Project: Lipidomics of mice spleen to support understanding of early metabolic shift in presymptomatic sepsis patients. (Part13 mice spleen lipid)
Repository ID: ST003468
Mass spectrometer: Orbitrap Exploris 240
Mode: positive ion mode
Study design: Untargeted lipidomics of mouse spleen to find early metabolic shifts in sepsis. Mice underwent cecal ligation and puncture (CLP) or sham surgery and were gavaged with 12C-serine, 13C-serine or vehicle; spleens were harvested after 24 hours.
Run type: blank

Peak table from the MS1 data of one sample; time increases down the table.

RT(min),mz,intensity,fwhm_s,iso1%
1.08,209.012,2.3e5,3,-
1.08,227.451,2.2e5,3,-
1.08,323.078,2.2e5,3,-
1.08,209.102,2.2e5,3,-
1.08,455.102,2.2e5,3,-
1.08,375.096,1.9e5,4,-
1.08,415.108,1.8e5,4,-
1.08,242.121,1.8e5,34,-
1.08,504.576,1.5e5,7,-
1.08,339.093,1.5e5,4,-
1.08,996.604,1.5e5,6,-
1.09,396.332,1.0e6,4,21
1.09,203.086,5.8e5,4,-
1.09,549.044,5.0e5,3,-
1.09,379.306,4.0e5,5,-
1.09,249.058,2.3e5,3,-
1.09,673.101,1.8e5,10,-
1.09,389.397,1.4e5,34,-
1.09,226.159,1.4e5,33,-
1.10,233.190,6.6e5,3,-
1.10,476.337,3.9e5,5,-
1.10,452.394,2.0e5,6,-
1.10,330.264,1.4e5,3,-
1.11,335.279,9.7e5,3,19
1.11,620.358,4.6e5,3,48
1.11,352.306,4.3e5,3,-
1.11,672.767,3.3e5,8,-
1.11,722.505,1.8e5,3,-
1.11,1008.647,1.7e5,7,-
1.11,228.105,1.6e5,18,-
1.11,565.299,1.6e5,2,-
1.11,514.395,1.5e5,11,-
1.12,332.331,3.2e5,3,-
1.12,384.347,2.7e5,3,22
1.12,504.827,2.2e5,2,-
1.12,251.143,2.0e5,4,-
1.12,408.368,1.8e5,3,-
1.13,291.253,7.9e5,3,17
1.13,678.479,2.1e5,3,-
1.13,308.279,1.5e5,2,-
1.14,372.347,1.6e5,3,-
1.16,634.453,2.0e5,4,37
1.16,538.432,1.4e5,3,-
1.17,510.400,1.6e5,4,32
1.18,438.343,1.8e6,3,24
1.18,355.284,9.9e5,7,22
1.18,418.353,5.0e5,4,24
1.18,395.277,3.6e5,6,21
1.18,466.374,2.7e5,3,24
1.18,373.295,2.6e5,11,24
1.18,590.427,2.4e5,4,37
1.18,446.384,2.2e5,5,23
1.18,421.316,2.1e5,3,-
1.18,494.405,1.8e5,3,28
1.18,390.322,1.7e5,4,-
1.18,432.369,1.4e5,5,-
1.19,406.121,2.4e5,4,33
1.20,546.400,2.1e5,4,37
1.21,394.316,3.7e5,4,21
1.21,377.290,3.7e5,4,21
1.22,227.201,2.2e5,5,13
1.22,502.374,2.0e5,4,26
1.23,606.379,1.9e5,4,38
1.23,356.389,1.8e5,3,23
1.23,820.599,1.4e5,4,61
1.24,415.073,3.2e5,4,37
1.24,521.118,2.7e5,5,45
1.24,584.187,1.4e5,6,56
1.26,776.573,2.9e5,4,44
1.26,923.571,1.8e5,11,115
1.26,458.348,1.6e5,4,-
1.27,496.421,1.5e5,10,-
1.27,540.447,1.5e5,6,36
1.28,732.547,4.8e5,4,38
1.28,616.050,2.1e5,14,123
1.30,284.331,1.2e6,4,20
1.30,688.521,7.9e5,4,38
1.30,368.316,3.4e5,7,24
1.31,371.363,2.4e5,4,25
1.31,370.295,2.0e5,5,22
1.32,644.495,1.1e6,4,36
1.33,298.347,2.1e5,4,29
1.35,600.468,1.5e6,4,33
1.35,447.100,2.8e5,4,36
1.35,482.137,2.4e5,4,40
1.35,466.142,2.3e5,3,29
1.35,431.105,1.7e5,4,38
1.39,556.442,2.0e6,3,33
1.39,449.079,7.5e5,3,-
1.39,431.068,6.4e5,3,33
1.39,494.137,2.5e5,2,-
1.39,415.037,1.8e5,5,-
1.41,270.315,1.2e6,4,-
1.42,375.095,2.0e6,4,-
1.42,528.393,1.2e6,5,-
1.42,285.010,6.2e5,6,-
1.43,283.048,2.2e6,5,-
1.43,226.042,1.7e6,4,-
1.43,341.109,1.5e6,4,-
1.43,227.040,1.5e6,3,-
1.43,322.078,1.4e6,3,-
1.43,283.030,1.1e6,4,-
1.43,505.082,1.1e6,3,-
1.43,229.001,1.1e6,3,-
1.43,241.074,9.9e5,4,-
1.43,462.147,9.3e5,4,-
1.43,227.449,8.9e5,4,-
1.43,552.195,6.0e5,5,-
1.44,250.038,9.7e5,4,-
1.45,256.300,1.7e6,3,-
1.45,576.332,9.9e5,4,-
1.47,636.424,8.7e5,8,-
1.47,452.394,2.3e5,3,-
1.48,487.352,1.3e6,3,-
1.48,407.337,5.6e5,3,-
1.48,344.316,3.2e5,4,-
1.50,336.326,4.4e5,5,-
1.50,642.479,2.3e5,2,-
1.50,526.431,2.2e5,29,-
1.51,368.316,7.0e5,5,27
1.51,846.452,2.5e5,3,56
1.51,274.274,1.4e5,29,-
1.52,363.311,1.8e6,3,18
1.52,380.337,1.4e6,3,23
1.52,686.574,6.4e5,3,44
1.52,387.205,4.8e5,3,-
1.52,436.400,4.5e5,3,31
1.52,431.068,4.4e5,5,35
1.52,408.369,2.8e5,4,40
1.52,685.578,1.8e5,3,-
1.52,658.543,1.5e5,2,-
1.52,598.453,1.5e5,4,-
1.53,523.097,1.8e6,3,37
1.53,540.124,1.3e6,3,44
1.53,352.321,7.7e5,4,23
1.53,568.155,4.0e5,3,47
1.53,425.410,2.9e5,5,30
1.53,506.087,2.9e5,3,-
1.53,507.084,1.9e5,3,-
1.53,374.303,1.4e5,4,-
1.54,344.352,2.2e5,4,-
1.54,545.079,1.6e5,3,-
1.54,561.053,1.6e5,4,-
1.55,412.379,5.0e5,4,28
1.55,283.175,1.5e5,30,-
1.55,554.426,1.4e5,6,-
1.56,319.284,1.5e6,3,20
1.56,336.311,4.1e5,3,20
1.56,392.374,3.6e5,3,27
1.56,364.342,2.2e5,4,-
1.57,356.070,7.9e5,5,-
1.57,373.080,5.9e5,3,29
1.57,370.332,4.2e5,4,20
1.57,558.134,2.5e5,5,46
1.58,654.332,2.2e6,3,34
1.58,710.395,1.0e6,3,45
1.58,637.305,5.5e5,3,50
1.58,696.380,1.9e5,3,48
1.59,682.364,6.1e5,3,35
1.59,595.137,2.9e5,4,50
1.61,275.258,2.4e5,3,-
1.66,613.146,1.7e5,4,58
1.66,658.206,1.4e5,4,55
1.67,219.174,3.5e5,9,-
1.67,220.183,1.4e5,5,-
1.69,674.463,1.6e5,4,45
1.72,694.511,2.1e5,4,39
1.73,505.087,7.3e5,4,45
1.73,523.097,5.9e5,7,49
1.73,540.124,5.6e5,4,46
1.73,429.089,2.8e5,9,40
1.73,568.155,2.7e5,4,53
1.74,344.316,5.4e5,4,22
1.74,630.172,2.2e5,5,61
1.75,650.484,3.3e5,3,33
1.78,390.313,1.9e5,6,32
1.80,606.458,3.5e5,5,41
1.80,402.394,2.7e5,4,21
1.80,760.579,1.5e5,5,49
1.81,518.362,1.6e5,5,76
1.82,312.362,2.2e5,5,28
1.83,354.337,1.1e6,6,24
1.83,427.426,3.8e5,6,29
1.83,556.154,2.7e5,5,40
1.83,716.552,2.6e5,4,42
1.83,373.081,2.4e5,4,33
1.83,496.348,2.3e5,4,56
1.83,974.662,2.1e5,5,73
1.84,521.118,8.1e5,4,43
1.84,562.431,2.6e5,3,30
1.84,399.394,2.4e5,4,31
1.84,584.187,2.4e5,4,45
1.84,402.375,1.8e5,5,33
1.85,300.145,2.7e5,31,16
1.85,300.290,2.4e5,4,-
1.86,370.332,8.7e5,4,23
1.86,930.636,4.5e5,4,45
1.86,474.335,2.4e5,3,59
1.87,672.526,3.6e5,4,37
1.88,523.097,1.9e6,4,45
